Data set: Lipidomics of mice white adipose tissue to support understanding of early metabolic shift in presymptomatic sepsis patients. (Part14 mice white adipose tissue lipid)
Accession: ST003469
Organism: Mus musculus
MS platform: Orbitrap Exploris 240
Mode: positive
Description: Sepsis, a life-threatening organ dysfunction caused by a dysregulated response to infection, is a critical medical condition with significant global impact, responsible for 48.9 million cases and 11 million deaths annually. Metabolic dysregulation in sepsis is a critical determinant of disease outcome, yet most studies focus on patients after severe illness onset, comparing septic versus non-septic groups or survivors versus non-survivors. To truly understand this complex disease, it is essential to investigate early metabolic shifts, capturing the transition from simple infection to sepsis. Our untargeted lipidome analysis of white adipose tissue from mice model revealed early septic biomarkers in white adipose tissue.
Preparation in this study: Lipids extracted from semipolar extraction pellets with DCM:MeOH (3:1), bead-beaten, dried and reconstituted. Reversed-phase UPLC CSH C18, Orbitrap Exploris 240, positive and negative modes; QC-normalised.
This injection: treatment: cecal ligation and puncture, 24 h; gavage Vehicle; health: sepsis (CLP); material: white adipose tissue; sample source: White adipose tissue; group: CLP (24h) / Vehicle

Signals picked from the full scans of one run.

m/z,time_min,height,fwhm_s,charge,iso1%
536.504,8.49,2.4e7,8,1,38
554.514,8.49,1.7e7,8,1,36
648.496,8.50,1.1e7,8,1,39
724.528,8.57,7.8e6,11,1,47
742.575,8.60,1.2e7,30,1,48
768.590,8.63,1.7e7,11,1,48
716.523,8.67,1.1e7,9,1,45
784.585,8.75,1.6e7,12,1,52
734.569,8.76,1.3e7,11,1,47
674.512,8.79,5.5e7,11,1,42
794.606,8.79,8.2e6,13,-,-
724.527,8.93,1.8e8,9,1,47
810.601,8.95,6.8e7,9,1,52
1448.048,8.95,7.4e6,7,1,94
648.520,8.98,9.0e6,8,1,43
744.589,8.99,1.1e7,22,1,45
731.608,8.99,8.1e6,9,1,46
834.601,9.01,6.1e7,9,1,54
482.457,9.03,8.7e6,9,1,30
750.543,9.07,2.1e7,12,1,50
742.574,9.07,8.1e6,10,1,49
479.446,9.08,4.0e7,8,1,33
461.435,9.08,1.6e7,9,1,35
552.535,9.08,1.0e7,9,1,36
524.504,9.09,7.9e6,8,1,36
622.504,9.09,7.7e6,10,1,46
756.551,9.10,1.1e7,8,1,43
734.569,9.11,2.9e8,9,1,45
610.504,9.17,1.1e7,13,1,39
730.574,9.31,3.1e7,9,1,51
772.584,9.32,9.9e6,9,1,41
782.566,9.33,3.9e7,19,-,-
700.528,9.36,2.3e7,12,-,-
760.513,9.37,1.8e7,13,1,55
701.531,9.39,1.1e7,12,1,23
760.702,9.39,1.1e7,12,1,42
202.078,9.40,2.6e7,12,1,12
760.585,9.43,4.5e9,12,1,47
1151.863,9.43,8.4e6,13,2,86
742.540,9.43,7.6e6,10,-,-
449.435,9.50,8.2e6,8,1,35
818.279,9.51,3.9e7,8,1,74
798.542,9.51,9.8e6,18,-,-
783.570,9.52,1.7e7,19,-,-
611.186,9.52,8.5e6,9,-,-
738.543,9.52,7.1e6,9,1,45
628.494,9.53,1.6e7,9,1,54
610.185,9.56,1.5e7,8,-,-
560.502,9.62,1.1e7,9,1,39
538.519,9.65,2.7e7,9,1,37
520.509,9.65,1.9e7,9,1,41
790.560,9.67,1.2e7,11,1,43
810.600,9.71,2.4e8,10,1,51
832.582,9.71,7.6e6,10,-,-
786.601,9.72,4.0e8,14,1,49
792.554,9.72,4.4e7,9,1,52
808.583,9.72,1.3e7,14,1,47
836.616,9.80,1.3e7,11,1,56
894.186,9.82,1.8e7,9,1,83
794.606,10.11,1.2e7,11,1,50
786.601,10.13,1.1e8,11,1,49
688.528,10.13,1.3e7,10,1,42
718.538,10.19,6.6e7,10,1,44
812.616,10.19,9.6e6,16,1,50
654.509,10.36,2.6e7,10,1,44
604.494,10.36,1.6e7,10,1,41
659.465,10.36,8.1e6,10,1,43
774.253,10.37,1.1e7,9,1,73
718.574,10.41,1.8e7,12,1,42
568.494,10.42,8.2e6,9,1,42
834.220,10.44,3.6e7,10,1,80
774.601,10.45,4.8e7,12,1,48
614.514,10.45,1.3e7,8,1,46
1054.352,10.47,9.9e6,12,1,100
768.554,10.48,1.1e8,10,1,48
998.289,10.49,2.2e8,10,1,95
744.553,10.50,1.8e7,12,1,53
708.512,10.52,3.0e7,10,1,47
1026.320,10.52,9.1e6,11,1,95
764.574,10.53,1.0e7,9,1,46
736.543,10.54,2.0e8,10,1,51
663.454,10.54,1.2e8,8,1,46
680.480,10.54,8.8e7,8,1,47
722.528,10.54,1.3e7,11,1,51
685.436,10.54,9.0e6,10,1,48
796.621,10.57,7.7e6,12,1,55
594.509,10.67,2.0e7,11,1,41
599.465,10.68,9.3e6,11,1,42
622.541,10.68,8.0e6,9,-,-
744.590,10.70,5.1e7,13,1,48
786.601,10.72,2.4e7,13,1,50
720.590,10.84,1.1e7,14,1,47
774.601,10.89,4.3e7,13,1,46
744.553,10.90,9.5e6,11,1,47
812.616,10.91,1.4e7,13,1,47
752.559,10.97,3.7e7,10,1,50
630.509,11.00,1.4e7,9,1,43
642.509,11.00,1.1e7,9,1,44
624.520,11.18,7.6e6,13,1,42
746.605,11.23,1.1e7,19,-,-
